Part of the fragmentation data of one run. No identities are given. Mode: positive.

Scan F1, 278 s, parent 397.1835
dominant: 397.1819
minor: 395.2408 378.2745 296.1477 280.1936 193.1159 193.0833 178.0704 107.0863 101.0551

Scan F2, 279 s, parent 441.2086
dominant: 441.2090
intermediate: 439.2334 425.2513 407.3053 377.2280 255.1856 252.1439 227.1261 213.1160 197.0998

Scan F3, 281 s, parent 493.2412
dominant: 493.2435 249.1113
intermediate: 491.2914 451.1787 305.1380 305.1178 215.1452 209.1124 156.0589 95.0493

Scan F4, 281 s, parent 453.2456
dominant: 453.2465
intermediate: 451.2761 443.7687 267.1226 217.1185 149.0030 131.0894 123.0448 119.0855 109.0613

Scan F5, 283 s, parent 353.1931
dominant: 353.1961
intermediate: 351.2159 334.2356 167.1042 107.0858
minor: 331.2219 235.0790 222.1091 151.0741 121.0648

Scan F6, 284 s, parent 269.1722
dominant: 269.1704
intermediate: 256.1759 223.1333 207.0956
minor: 267.1767 253.1779 225.1349 223.1668 223.0984 163.1254

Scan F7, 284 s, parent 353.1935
dominant: 353.1951
intermediate: 335.2445 334.3169 334.2335 189.1132 177.0805 168.1088 167.1062 109.1466 107.0883

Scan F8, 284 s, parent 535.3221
dominant: 535.3277 533.3040
intermediate: 517.3107 422.2545 419.2308 265.2239 265.1429 221.0773 184.0738 165.0923

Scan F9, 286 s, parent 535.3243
dominant: 535.3194
intermediate: 533.3947 533.3033 533.2742 518.3180
minor: 519.3164 180.0691 175.1171 140.0666 95.0862

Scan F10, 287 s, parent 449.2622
dominant: 449.2621
intermediate: 447.2947 432.2526 431.2534 349.1934 328.1880 231.0961 139.1091 121.0455
minor: 304.1452

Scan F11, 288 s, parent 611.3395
dominant: 316.2809
intermediate: 611.3325 609.4109 609.3579 340.2194 261.1626 225.1493 193.1135 172.1150 123.0800

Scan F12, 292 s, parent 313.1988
dominant: 313.1984
intermediate: 287.0404 279.2361 277.2099 275.1961 274.1348 230.1187 171.1052 149.0432 140.1134

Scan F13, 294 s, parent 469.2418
dominant: 469.2403
intermediate: 467.2612
minor: 461.2296 332.1937 265.1364 225.1109 211.0955 176.0591 160.0877 153.0903

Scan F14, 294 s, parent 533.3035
dominant: 533.3096 277.1390
intermediate: 337.1228 322.1441 321.1976 279.1635 249.1141 168.1307 155.0976 154.0972

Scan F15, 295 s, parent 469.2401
dominant: 469.2435
intermediate: 467.3073 467.2607 431.3105 389.2479 298.1669 287.1631 263.0980 262.1589 163.1105

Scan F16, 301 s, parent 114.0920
dominant: 114.0918
intermediate: 76.7180

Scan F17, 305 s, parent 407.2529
dominant: 407.2506
intermediate: 389.2444 121.0401
minor: 405.2244 390.2508 388.7092 371.6561 243.0880 236.0725 107.0856

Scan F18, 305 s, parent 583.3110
dominant: 583.3104 581.2928
intermediate: 581.3285 565.2957 470.2310 440.6868 350.1542 335.2082 267.1542 229.1427

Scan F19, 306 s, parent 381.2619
dominant: 381.2597
minor: 379.2513 379.1445 373.1578 363.2076 284.1227 279.2097 227.1167 214.0800 195.1167

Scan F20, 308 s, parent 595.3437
dominant: 595.3397
intermediate: 593.3778 593.3286 559.3364 506.2977 391.1704 209.1467 135.1135
minor: 287.1285 218.0996

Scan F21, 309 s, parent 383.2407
dominant: 383.2383 381.2613
intermediate: 381.2153
minor: 369.2023 253.1344 248.1624 235.1763 207.1371 159.0760 95.0472

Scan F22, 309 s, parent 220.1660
dominant: 220.1667
intermediate: 217.1271 197.1136 174.0748 156.0562 139.0078
minor: 188.1423 184.1051 183.0231

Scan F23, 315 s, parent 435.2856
dominant: 435.2853
intermediate: 433.2599 417.2739 121.0400
minor: 418.2867 286.1311 201.1544 175.0935 123.1172 121.1007

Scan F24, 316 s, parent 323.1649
dominant: 323.1642
intermediate: 321.2015 296.3158 282.1597 263.1040 259.1696 249.1992 176.0867 161.0616 131.0872

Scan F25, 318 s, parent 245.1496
dominant: 227.2029 226.2154 209.1120 183.1776 95.0764
intermediate: 227.0548 217.1750 211.1019 191.1076 166.1205

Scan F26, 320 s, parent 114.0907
dominant: 114.0905
intermediate: 114.1143 114.0526 113.8507 113.0955

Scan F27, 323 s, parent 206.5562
dominant: 105.0342
intermediate: 197.0092 191.0272 179.0011 160.9898
minor: 196.9852 195.0586 184.0081 182.9102 105.0109

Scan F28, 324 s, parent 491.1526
dominant: 334.0956
intermediate: 475.1039 149.0594 105.0338
minor: 389.0879 335.1049 334.1713 291.2129 179.0008 160.9890

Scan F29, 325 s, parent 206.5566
dominant: 105.0352
intermediate: 204.0507 200.9908 199.0193 163.1608 161.0487 160.9890 147.0813 109.0279 106.0377

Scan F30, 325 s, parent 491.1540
dominant: 334.0939
intermediate: 475.1068 149.0603
minor: 480.2419 473.2951 389.0908 298.2071 267.1633 167.0682 105.0337

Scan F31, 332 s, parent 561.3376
dominant: 561.3378 559.3182 387.2249
intermediate: 427.2461 410.2614 345.2024 242.1391 227.1246 198.1248 105.0682

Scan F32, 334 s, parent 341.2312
dominant: 341.2294
intermediate: 339.2482 309.1315 258.1014 209.1496 201.0361 163.0718 155.1074 136.9004 106.0502

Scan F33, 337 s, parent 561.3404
dominant: 561.3391
intermediate: 559.3196 505.3176 487.3234 345.2011 336.3338 293.2004 273.1605 195.0587 168.0973

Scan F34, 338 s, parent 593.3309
dominant: 593.3294 591.3563
intermediate: 591.4312 575.2781 387.1988 365.2377 353.2202 275.1271 245.1788 186.0071

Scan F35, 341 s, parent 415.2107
dominant: 281.1353 133.0641
intermediate: 383.3061 292.2200 283.1476 231.0811 204.9805 192.1383 183.0802 119.0813

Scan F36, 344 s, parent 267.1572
dominant: 267.1555
intermediate: 229.2013 207.2104 165.1279 162.1448 153.1294 137.0984 137.0541 135.0842 95.0879

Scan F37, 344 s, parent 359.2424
dominant: 217.1429
intermediate: 359.2403 218.1470 189.1139 171.1009 153.0978 143.0355 139.0574 125.0951 97.0950

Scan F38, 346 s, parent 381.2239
dominant: 381.2267
intermediate: 379.2351 371.1571 363.2464 352.1919 325.2328 302.1909 299.2059 151.1133 123.1002

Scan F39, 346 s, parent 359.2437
dominant: 217.1435 189.1131
intermediate: 313.1964 304.2286 277.2131 211.1275 190.1256 178.0891 148.9837 125.0949

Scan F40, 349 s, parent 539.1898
dominant: 539.1971
intermediate: 537.3832 444.2437 360.1940 248.0910 202.1734 195.1080 157.0859 141.0916 125.0947

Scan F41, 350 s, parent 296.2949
dominant: 296.2910
intermediate: 277.2135 273.1173 267.0756 251.1896 213.1924 147.0790 127.0733 95.0880
minor: 173.1328

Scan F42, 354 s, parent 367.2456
dominant: 367.2437 365.1328
intermediate: 365.2318 349.1817 209.0661 208.9653
minor: 365.2928 245.0788 195.1724 83.0549

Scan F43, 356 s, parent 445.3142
dominant: 445.3138
intermediate: 443.3189
minor: 405.1558 302.1685 271.1692 263.0973 259.1744 256.9638 239.0957 149.0929

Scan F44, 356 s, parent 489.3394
dominant: 489.3416
intermediate: 461.2680 439.8922 403.2559 335.2350 279.1501 190.9968 121.1019 96.9497
minor: 111.1194

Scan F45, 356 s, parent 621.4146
dominant: 621.4164
intermediate: 619.3717 619.3391 603.3885 459.2813 253.1599 237.1566 227.1380 137.0590 115.0733

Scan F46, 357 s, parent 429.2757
dominant: 429.2743
intermediate: 411.2671 405.1586 382.2073 339.0530 293.0375 222.9827 209.1126 182.0576 106.0400

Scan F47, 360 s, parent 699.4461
dominant: 699.4457
intermediate: 697.4206 401.2198
minor: 683.4347 654.4023 654.0560 519.5497 511.3423 437.3282 99.0455

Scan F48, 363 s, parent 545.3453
dominant: 255.2320
intermediate: 545.3446 279.8162 256.2300 237.2193 219.2099
minor: 345.2043 314.2228 281.2204 163.1516

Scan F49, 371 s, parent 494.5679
dominant: 494.5687
intermediate: 329.1082 289.2143 277.1373 270.3167 250.1491
minor: 294.2108 189.1627 133.0850 109.1007

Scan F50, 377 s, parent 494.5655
dominant: 494.5641
minor: 379.7067 290.1765 271.3196 270.3093 265.1487 236.1299 194.0831 99.0788 89.0579

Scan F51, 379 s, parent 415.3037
dominant: 415.3064
intermediate: 408.2215 318.2807 297.1968 274.1251 189.0968 169.0846 144.0659 135.1143 107.0861

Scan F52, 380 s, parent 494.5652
dominant: 494.5658
minor: 479.3291 434.2682 373.2012 271.3208 270.3134 213.1725 191.1772 189.1631 122.1035

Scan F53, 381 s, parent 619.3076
dominant: 619.3090
intermediate: 499.3597
minor: 617.3690 567.3511 500.3633 430.2602 283.1140 239.0900 169.0928 97.0911

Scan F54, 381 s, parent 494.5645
dominant: 494.5671
minor: 492.3702 477.8869 460.2685 263.1914 177.1258 151.1109 131.0827 123.0428 107.0823

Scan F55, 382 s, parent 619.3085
dominant: 619.3096
minor: 617.3702 617.3257 539.4058 499.3625 276.1732 243.1239 239.0874 233.1776 164.0753

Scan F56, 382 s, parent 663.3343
dominant: 663.3334
minor: 661.4536 661.4313 661.3946 661.3517 544.3848 543.3819 337.1810 304.1411 133.0827

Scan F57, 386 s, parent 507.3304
dominant: 507.3263
intermediate: 471.2692 429.3156 266.1289 255.2104
minor: 481.3000 365.2748 209.1377 173.1352 149.1315

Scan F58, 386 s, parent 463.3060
dominant: 463.3044
intermediate: 321.1469 306.1584 299.1601 248.1620 239.1568 174.1507 173.0985 95.0840 89.0617

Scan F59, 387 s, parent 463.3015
dominant: 463.3030
minor: 427.1954 403.1876 384.1750 320.2236 313.0161 275.8953 212.1700 133.0865 99.0511

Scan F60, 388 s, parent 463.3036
dominant: 463.3016
minor: 461.2923 443.3192 412.2995 301.2583 237.0827 227.2338 191.1425 175.1536 162.9954

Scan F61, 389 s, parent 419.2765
dominant: 419.2771
intermediate: 417.2568 402.3161 383.1451 365.1495 322.6693 313.0653 225.9717 128.1598 85.1037

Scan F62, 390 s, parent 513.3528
dominant: 513.3542
intermediate: 511.3289 510.8154 455.3153 345.1223 327.2002 324.2059 233.0799 155.1049 150.0670

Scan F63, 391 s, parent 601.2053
dominant: 601.2038
intermediate: 479.1650 381.0963 233.0779
minor: 599.4316 399.7083 295.2344 207.1040 189.1189 179.1242

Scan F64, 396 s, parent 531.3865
dominant: 531.3870
minor: 529.3552 507.7910 497.8240 496.3633 427.2945 374.1706 369.2828 153.1296 95.0861

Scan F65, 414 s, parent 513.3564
dominant: 513.3514
intermediate: 207.1185
minor: 511.8427 495.3614 420.2354 397.2568 260.0602 249.1550 226.1487 121.1042

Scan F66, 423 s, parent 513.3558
dominant: 513.3584
intermediate: 511.3546 493.2725 455.3231 397.2708 395.3141 250.1561
minor: 289.1745 221.1163 175.1104

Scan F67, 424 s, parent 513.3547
dominant: 513.3561
intermediate: 511.3550 417.7422 391.3454 373.2713 371.2436 195.1038 167.1463 161.1380 135.0803

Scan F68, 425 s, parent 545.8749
dominant: 545.8749 544.3366 538.3572 537.3583 534.8823 421.2308 419.2247 177.1107 133.0878 89.0616

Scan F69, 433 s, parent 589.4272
dominant: 589.4286
minor: 587.3597 465.2545 413.2106 379.2847 331.1674 317.1737 291.1585 233.1775 85.0652

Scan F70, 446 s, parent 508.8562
dominant: 500.8456 500.3477 377.2172 283.1769 265.1447 133.0853 97.1028 89.0600
intermediate: 493.4112 177.1142

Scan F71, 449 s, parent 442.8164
dominant: 441.2207 434.8085 377.2174 210.1099 151.0979 133.0852 89.0588
intermediate: 440.3686 161.1323 155.0976

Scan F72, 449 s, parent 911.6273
dominant: 911.6282
intermediate: 907.6567 291.2202 233.1739 175.1339 174.1590 117.0918
minor: 231.1937 191.1648 173.1507

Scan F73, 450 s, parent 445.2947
dominant: 445.2936
intermediate: 434.3295 329.1913 329.1552 276.1568 191.0793 166.0813 155.1768 147.0210 133.0860

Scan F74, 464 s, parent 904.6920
dominant: 904.6926
intermediate: 173.1534 117.0918 115.1104
minor: 289.2415 233.1746 232.1989 175.1310 174.1535 115.0753

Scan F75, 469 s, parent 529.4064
dominant: 529.4062
intermediate: 526.3761 450.3639 449.4803 449.3839 449.3368 384.3009 331.2547 207.0242 204.0919

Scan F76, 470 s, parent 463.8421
dominant: 173.1527
intermediate: 384.3253 383.3104 327.2000 175.1275 117.0934 87.0456 85.1001 81.0294 79.0571

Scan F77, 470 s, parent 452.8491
dominant: 115.1114
intermediate: 291.1685 251.1887 233.1696 231.1925 175.1301 173.1528 159.1448 117.1117 99.0829

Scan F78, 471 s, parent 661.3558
dominant: 661.3567
intermediate: 541.4089
minor: 622.7689 622.4410 607.4285 581.3911 370.2516 203.0998 177.1069 175.1195

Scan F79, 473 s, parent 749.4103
dominant: 749.4080
intermediate: 630.4664 629.4528
minor: 719.4918 648.4797 523.3825 421.1381 242.0302 159.1150 112.1231

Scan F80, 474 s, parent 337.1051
dominant: 337.1056
intermediate: 335.1992 321.1196 300.8930 271.8162 151.0963 145.0168 110.0579
minor: 169.1965

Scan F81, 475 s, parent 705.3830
dominant: 705.3827
intermediate: 585.4316
minor: 691.1249 675.4872 625.4904 476.3385 395.3694 231.1266 133.0854 115.1120

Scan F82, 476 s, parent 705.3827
dominant: 705.3815
minor: 690.4637 586.3958 585.4323 487.2566 455.2484 371.1758 202.1049 195.0647 125.0921

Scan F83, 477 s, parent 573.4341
dominant: 573.4323
minor: 570.4380 541.0470 377.2474 371.1838 363.1361 307.2300 293.2692 244.1696 117.0902

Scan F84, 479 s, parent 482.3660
dominant: 173.1538 117.0913 115.1126
intermediate: 233.1770 231.1967 175.1331 174.1572 81.0316
minor: 214.1532 115.0754

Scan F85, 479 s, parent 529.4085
dominant: 529.4103
intermediate: 495.8507
minor: 527.3326 514.8134 489.2785 465.3334 465.1530 365.1476 303.0807 210.9052

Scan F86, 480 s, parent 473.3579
dominant: 117.0921
intermediate: 233.1751 175.1324 173.1561 159.1394 115.1124 99.0803
minor: 367.2612 291.2246 118.0922

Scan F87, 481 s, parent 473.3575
dominant: 175.1304 117.0915
intermediate: 471.3665 349.2601 234.1810 233.1745 173.1525 135.1026 115.1100 115.0765

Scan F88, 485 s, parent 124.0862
dominant: 124.0872
intermediate: 105.9540

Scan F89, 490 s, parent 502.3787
dominant: 175.1335 173.1533 117.0914 115.1121
intermediate: 291.2153 233.1766 176.1374 115.0724
minor: 292.2165 117.0682

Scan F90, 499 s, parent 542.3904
dominant: 173.1543 117.0919 115.1121
intermediate: 291.2177 233.1743 231.1961 214.1529 175.1327 174.1566 81.0322

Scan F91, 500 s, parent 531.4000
dominant: 175.1335 173.1538 117.0909 115.1120
intermediate: 233.1757 174.1641 116.1163 115.0758
minor: 349.2629 231.1587

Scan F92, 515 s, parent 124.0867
dominant: 124.0878
intermediate: 123.0905
minor: 124.1185 124.0298 123.9588

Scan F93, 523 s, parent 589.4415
dominant: 175.1347 173.1541 117.0921 115.1125
intermediate: 291.2180 233.1747 231.1963 159.1415 101.0966 97.0652

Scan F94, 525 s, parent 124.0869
dominant: 124.0888
minor: 84.4404

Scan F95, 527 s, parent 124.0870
dominant: 124.0869
minor: 124.4540 124.1232 123.0904

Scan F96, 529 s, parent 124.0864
dominant: 124.0862
minor: 84.2625

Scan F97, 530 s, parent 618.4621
dominant: 233.1749 175.1331 173.1547 117.0907 115.1124
intermediate: 291.2142 234.1749 101.0974 99.0801
minor: 231.1970

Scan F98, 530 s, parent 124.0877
dominant: 124.0862
intermediate: 107.0616

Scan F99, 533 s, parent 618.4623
dominant: 233.1734 173.1528 117.0910 115.1115
intermediate: 407.3008 349.2566 176.1382 175.1316 118.0947 115.0743

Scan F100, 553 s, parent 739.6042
dominant: 739.6050
minor: 715.4619 698.9825 686.1437 621.4160 467.3205 284.2657 283.2614 186.1192 99.0834

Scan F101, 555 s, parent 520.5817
dominant: 520.5855
intermediate: 270.3196
minor: 518.5599 481.5163 480.5274 457.9774 429.2697 298.3463 168.9169 117.0926

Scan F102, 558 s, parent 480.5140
dominant: 480.5132
intermediate: 477.3032
minor: 420.9788 256.2589 256.2270 249.2085 237.1046 175.1328 133.0875 123.1199

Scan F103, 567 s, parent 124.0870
dominant: 124.0869
intermediate: 124.0391
minor: 123.0870 123.0519

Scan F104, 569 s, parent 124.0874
dominant: 124.0881
minor: 107.0579

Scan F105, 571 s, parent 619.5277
dominant: 619.5320
intermediate: 563.3865 554.8615
minor: 532.3525 447.2963 273.1943 159.1396 117.0896 108.0844 100.0750

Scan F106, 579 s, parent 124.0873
dominant: 124.0868
minor: 108.0782

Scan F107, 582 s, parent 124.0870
dominant: 124.0868
intermediate: 124.1323 124.0653 123.0939

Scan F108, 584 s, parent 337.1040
dominant: 337.1075
intermediate: 270.1318 267.1517
minor: 335.1671 277.1883 164.9292

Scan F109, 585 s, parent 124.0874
dominant: 124.0876
intermediate: 124.0658 123.9726 123.0762

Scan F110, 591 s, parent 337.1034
dominant: 337.1058
minor: 335.1926 319.2871 291.1562 101.0615 84.0200

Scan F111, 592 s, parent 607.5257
dominant: 607.5280
intermediate: 554.3578 525.3457 513.3416 447.2975 302.2078 293.1918 255.1548 157.1236
minor: 379.2473

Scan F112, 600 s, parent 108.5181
dominant: 100.0132 98.0130 97.0304 90.9420 89.0002 88.0053 78.9989
intermediate: 98.0394 90.9249 89.9609

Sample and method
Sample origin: Homo sapiens
MS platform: maXis
Preparation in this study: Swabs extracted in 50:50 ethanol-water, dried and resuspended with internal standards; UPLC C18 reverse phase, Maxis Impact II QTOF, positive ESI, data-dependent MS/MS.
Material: skin swab, upper back
Time: Week 8
Clinical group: healthy
Method: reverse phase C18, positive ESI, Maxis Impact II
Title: Lululemon clothes study
Keywords: clothes, beauty
Accession: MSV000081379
